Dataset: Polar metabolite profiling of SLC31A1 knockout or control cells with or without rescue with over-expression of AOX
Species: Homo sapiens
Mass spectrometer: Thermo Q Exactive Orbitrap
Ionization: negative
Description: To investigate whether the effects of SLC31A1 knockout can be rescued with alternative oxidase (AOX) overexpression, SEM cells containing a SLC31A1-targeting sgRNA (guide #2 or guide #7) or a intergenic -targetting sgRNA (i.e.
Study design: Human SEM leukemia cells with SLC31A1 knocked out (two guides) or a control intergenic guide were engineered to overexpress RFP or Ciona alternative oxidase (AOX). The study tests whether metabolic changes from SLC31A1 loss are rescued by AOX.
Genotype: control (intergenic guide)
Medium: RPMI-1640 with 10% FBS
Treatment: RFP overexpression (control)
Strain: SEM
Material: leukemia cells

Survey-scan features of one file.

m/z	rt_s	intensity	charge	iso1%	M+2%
378.886	1081	2.4e5	-	-	-
898.211	1081	2.4e5	-	-	-
489.854	1081	2.3e5	-	-	-
102.990	1081	1.9e5	-	-	-
88.004	1081	1.5e5	-	-	-
101.989	1081	1.5e5	-	-	-
334.734	1081	1.1e5	-	-	-
595.819	1081	1.0e5	-	-	-
73.728	1081	8.3e4	-	-	-
271.962	1081	7.1e4	-	-	-
401.083	1082	7.7e4	-	-	-
147.963	1082	5.3e5	-	-	-
666.785	1082	5.1e5	-	-	-
792.247	1082	4.4e5	-	-	-
388.888	1082	2.5e5	-	-	-
751.262	1082	2.2e5	-	-	-
163.017	1082	1.8e5	-	-	-
229.026	1082	1.6e5	-	-	-
878.716	1082	1.5e5	-	-	-
441.895	1082	1.4e5	-	-	-
182.005	1082	1.2e5	-	-	-
587.853	1082	1.0e5	-	-	-
220.919	1082	9.7e4	-	-	-
466.859	1082	9.4e4	-	-	-
523.867	1082	9.0e4	-	-	-
369.386	1084	7.9e4	-	-	-
767.753	1084	2.7e5	-	-	-
860.722	1084	1.4e5	-	-	-
540.820	1084	9.5e4	-	-	-
254.930	1084	7.4e4	-	-	-
372.895	1085	1.3e5	-	-	-
295.038	1085	7.5e4	-	-	-
334.949	1085	7.0e4	-	-	-
167.961	1085	3.7e5	-	-	-
231.943	1085	7.1e4	-	-	-
211.953	1087	2.4e5	-	-	-
163.015	1087	2.3e5	-	-	-
146.987	1087	1.6e5	-	-	-
866.725	1087	1.6e5	-	-	-
687.283	1087	8.6e4	-	-	-
103.028	1087	7.8e4	-	-	-
266.929	1088	1.8e5	-	-	-
931.196	1088	1.5e5	-	-	-
205.974	1088	1.3e5	-	-	-
227.202	1088	1.1e5	-	-	-
200.958	1088	1.1e5	-	-	-
334.733	1088	7.7e4	-	-	-
754.758	1090	1.1e5	-	-	-
227.022	1090	1.0e5	-	-	-
720.770	1090	9.2e4	-	-	-
412.887	1090	7.0e4	-	-	-
349.390	1090	6.9e4	-	-	-
567.803	1091	2.2e5	-	-	-
386.883	1091	7.4e4	-	-	-
587.799	1092	1.3e5	-	-	-
852.719	1093	1.8e5	-	-	-
958.680	1093	9.1e4	-	-	-
726.752	1094	3.4e5	-	-	-
640.783	1094	2.8e5	-	-	-
746.748	1094	2.6e5	-	-	-
127.004	1094	2.2e5	-	-	-
799.732	1094	1.9e5	-	-	-
905.696	1094	1.4e5	-	-	-
808.064	1094	1.3e5	-	-	-
122.025	1094	1.2e5	-	-	-
498.846	1094	1.1e5	-	-	-
356.376	1094	1.0e5	-	-	-
409.357	1094	9.0e4	-	-	-
81.991	1094	7.3e4	-	-	-
135.057	1094	6.7e4	-	-	-
693.767	1095	2.6e5	-	-	-
668.766	1095	1.8e5	1	19	35
461.838	1095	1.1e5	-	-	-
408.856	1096	1.1e6	1	10	-
355.874	1096	9.0e5	1	10	-
562.801	1096	6.3e5	1	9	-
840.707	1096	4.5e5	1	13	-
673.770	1096	3.5e5	1	21	-
620.786	1096	2.9e5	-	-	-
946.671	1096	2.8e5	-	-	-
779.736	1096	2.4e5	-	-	-
832.716	1096	1.8e5	-	-	-
98.025	1096	1.5e5	-	-	-
376.372	1096	1.1e5	2	68	-
860.702	1096	1.0e5	-	-	-
774.734	1096	8.6e4	-	-	-
229.023	1096	8.0e4	-	-	-
500.825	1097	8.5e4	-	-	-
628.774	1097	7.4e5	1	9	9
375.870	1097	7.1e5	1	11	-
734.739	1097	4.5e5	-	-	-
681.758	1097	2.0e5	1	31	-
342.884	1097	1.4e5	-	-	-
807.719	1097	1.4e5	-	-	-
787.723	1097	1.3e5	-	-	-
415.859	1097	1.2e5	-	-	-
754.738	1097	1.1e5	-	-	-
893.688	1097	1.0e5	-	-	-
481.831	1097	8.1e4	-	-	-
384.856	1097	6.9e4	-	-	-
522.807	1098	9.1e5	1	7	9
648.770	1098	1.6e5	1	24	-
351.874	1098	1.2e5	-	-	-
469.825	1098	8.0e4	-	-	-
352.869	1099	2.0e5	-	-	-
701.753	1099	1.9e5	-	-	-
392.882	1099	1.7e5	-	-	-
962.646	1099	1.6e5	-	-	-
742.725	1099	1.4e5	-	-	-
432.874	1099	1.3e5	-	-	-
575.790	1099	1.2e5	-	-	-
689.745	1099	1.1e5	1	42	-
595.787	1099	1.0e5	1	31	-
924.686	1099	7.8e4	-	-	-
162.906	1099	6.8e4	-	-	-
698.732	1099	6.7e4	-	-	-
309.894	1100	1.7e5	-	-	-
603.773	1100	1.1e5	-	-	-
656.756	1100	1.1e5	1	44	-
284.899	1100	4.0e5	-	-	-
644.748	1100	3.7e5	1	20	13
750.716	1100	3.0e5	-	-	-
856.681	1100	2.4e5	-	-	-
326.909	1100	2.3e5	-	-	-
288.896	1100	1.6e5	-	-	-
636.761	1100	1.6e5	1	24	-
474.807	1100	1.3e5	-	-	-
325.926	1100	1.1e5	-	-	-
709.740	1100	1.0e5	-	-	-
978.619	1100	9.1e4	-	-	-
540.779	1100	8.9e4	-	-	-
312.894	1100	8.0e4	-	-	-
803.695	1100	7.9e4	-	-	-
293.899	1100	7.3e4	-	-	-
578.775	1101	3.1e5	-	-	-
363.861	1101	2.9e5	-	-	-
383.857	1101	2.4e5	-	-	-
285.933	1101	2.1e5	-	-	-
684.742	1101	9.6e4	-	-	-
72.970	1102	7.7e5	-	-	-
269.901	1102	2.1e5	-	-	-
611.763	1102	1.1e5	1	43	-
717.727	1102	1.1e5	-	-	-
697.731	1102	8.7e4	-	-	-
583.777	1103	8.6e4	-	-	-
432.817	1103	1.3e6	1	6	15
472.809	1103	7.2e5	1	6	-
538.780	1103	4.9e5	-	-	-
246.904	1103	4.6e5	-	-	-
424.830	1103	3.0e5	1	26	-
286.917	1103	3.0e5	-	-	-
245.910	1103	1.9e5	-	-	-
872.655	1103	1.6e5	1	26	-
391.842	1103	1.3e5	1	26	-
219.961	1103	1.2e5	-	-	-
477.812	1103	1.1e5	-	-	-
672.730	1103	9.6e4	-	-	-
664.744	1103	8.3e4	-	-	-
619.749	1103	7.5e4	-	-	-
713.705	1103	7.4e4	-	-	-
591.764	1103	6.8e4	-	-	-
660.721	1105	2.9e5	1	21	17
766.689	1105	2.1e5	1	19	21
371.848	1105	1.7e5	2	23	-
304.870	1105	1.2e5	-	-	-
272.901	1105	1.1e5	-	-	-
206.929	1105	9.6e4	-	-	-
652.735	1105	9.2e4	1	46	-
827.655	1105	8.1e4	-	-	-
994.593	1105	7.9e4	-	-	-
725.714	1105	7.3e4	-	-	-
300.873	1105	6.7e4	-	-	-
220.945	1106	2.8e5	-	-	-
302.891	1106	1.4e5	-	-	-
485.799	1106	8.8e4	-	-	-
180.933	1106	3.2e5	-	-	-
180.952	1106	1.9e5	-	-	-
594.748	1106	1.7e5	-	-	-
200.942	1106	1.5e5	-	-	-
888.628	1106	1.4e5	-	-	-
221.891	1106	1.1e5	-	-	-
490.781	1106	9.8e4	-	-	-
285.875	1106	9.1e4	-	-	-
246.910	1106	8.7e4	-	-	-
325.868	1106	8.5e4	-	-	-
700.715	1106	8.4e4	-	-	-
379.835	1106	8.2e4	-	-	-
532.773	1106	7.9e4	-	-	-
166.937	1106	7.4e4	-	-	-
599.751	1106	7.0e4	-	-	-
368.843	1107	1.9e5	-	-	-
450.788	1107	1.5e5	-	-	-
262.878	1108	3.9e5	-	-	-
161.958	1108	3.8e5	-	-	-
554.756	1108	3.0e5	-	-	-
119.002	1108	1.8e5	-	-	-
203.930	1108	1.1e5	-	-	-
610.724	1108	1.1e5	-	-	-
206.918	1108	9.7e4	-	-	-
74.968	1108	8.6e4	-	-	-
493.785	1108	8.3e4	-	-	-
556.754	1108	7.3e4	-	-	-
774.676	1108	6.7e4	-	-	-
676.698	1109	1.4e5	-	-	-
488.783	1109	4.0e5	-	-	-
466.762	1109	1.0e5	-	-	-
904.601	1109	8.6e4	-	-	-
668.708	1109	7.7e4	-	-	-
261.883	1109	7.6e4	-	-	-
156.914	1109	6.9e4	-	-	-
607.737	1109	6.9e4	-	-	-
222.886	1110	6.0e5	-	-	-
154.916	1111	3.7e5	-	-	-
97.984	1111	1.2e5	-	-	-
141.974	1111	1.1e5	-	-	-
200.904	1111	8.2e4	-	-	-
586.704	1111	8.1e4	-	-	-
615.727	1111	7.1e4	-	-	-
506.755	1111	6.7e4	-	-	-
160.950	1112	1.2e6	-	-	-
72.970	1112	1.2e6	-	-	-
342.826	1112	8.3e5	1	5	22
448.791	1112	6.8e5	1	7	-
236.862	1112	6.8e5	1	3	23
382.819	1112	6.6e5	-	-	-
198.906	1112	5.1e5	-	-	-
194.908	1112	4.7e5	-	-	-
140.940	1112	2.9e5	-	-	-
398.793	1112	2.5e5	-	-	-
570.730	1112	2.0e5	1	10	-
184.930	1112	1.9e5	-	-	-
504.757	1112	1.9e5	-	-	-
358.800	1112	1.8e5	-	-	-
782.663	1112	1.4e5	-	-	-
440.804	1112	1.4e5	-	-	-
384.817	1112	1.3e5	-	-	-
798.636	1112	1.0e5	-	-	-
320.844	1112	9.1e4	-	-	-
162.948	1112	9.0e4	-	-	-
196.906	1112	7.1e4	-	-	-
292.828	1113	7.8e4	-	-	-
276.854	1114	7.3e5	1	3	22
464.765	1114	2.7e5	1	6	-
692.671	1114	9.0e4	1	24	42
635.723	1114	8.3e4	-	-	-
282.904	1114	6.6e4	-	-	-
82.975	1126	8.1e4	-	-	-
80.012	1128	6.6e5	-	-	-
705.718	1128	7.1e4	1	56	-
91.022	1129	5.7e5	-	-	-
689.745	1132	7.7e4	-	-	-
856.681	1132	1.3e5	1	22	-
697.731	1132	7.7e4	1	34	-
656.757	1133	7.7e4	-	-	-
636.761	1134	8.2e4	-	-	-
709.740	1134	8.1e4	-	-	-
978.620	1134	6.9e4	-	-	-
962.647	1134	6.7e4	-	-	-
408.856	1137	2.2e5	-	-	-
628.775	1138	2.0e5	-	-	-
734.739	1138	1.3e5	-	-	-
400.869	1140	5.6e5	-	-	-
347.887	1140	1.3e5	-	-	-
355.874	1140	2.1e5	-	-	-
506.833	1140	1.5e5	-	-	-
367.883	1140	1.2e5	-	-	-
840.708	1140	1.2e5	-	-	-
612.801	1140	1.1e5	-	-	-
546.825	1140	7.7e4	-	-	-
946.674	1140	7.5e4	-	-	-
762.725	1140	7.1e4	-	-	-
681.759	1140	6.7e4	-	-	-
440.861	1142	2.4e5	1	7	-
375.870	1142	1.4e5	-	-	-
105.019	1146	1.3e5	-	-	-
145.015	1162	3.9e5	-	-	-
382.819	1166	7.3e4	-	-	-
91.022	1179	4.9e5	-	-	-
99.009	1179	2.9e5	-	-	-
91.022	1190	4.6e5	-	-	-
99.009	1192	3.2e5	-	-	-
129.020	1195	4.2e5	-	-	-
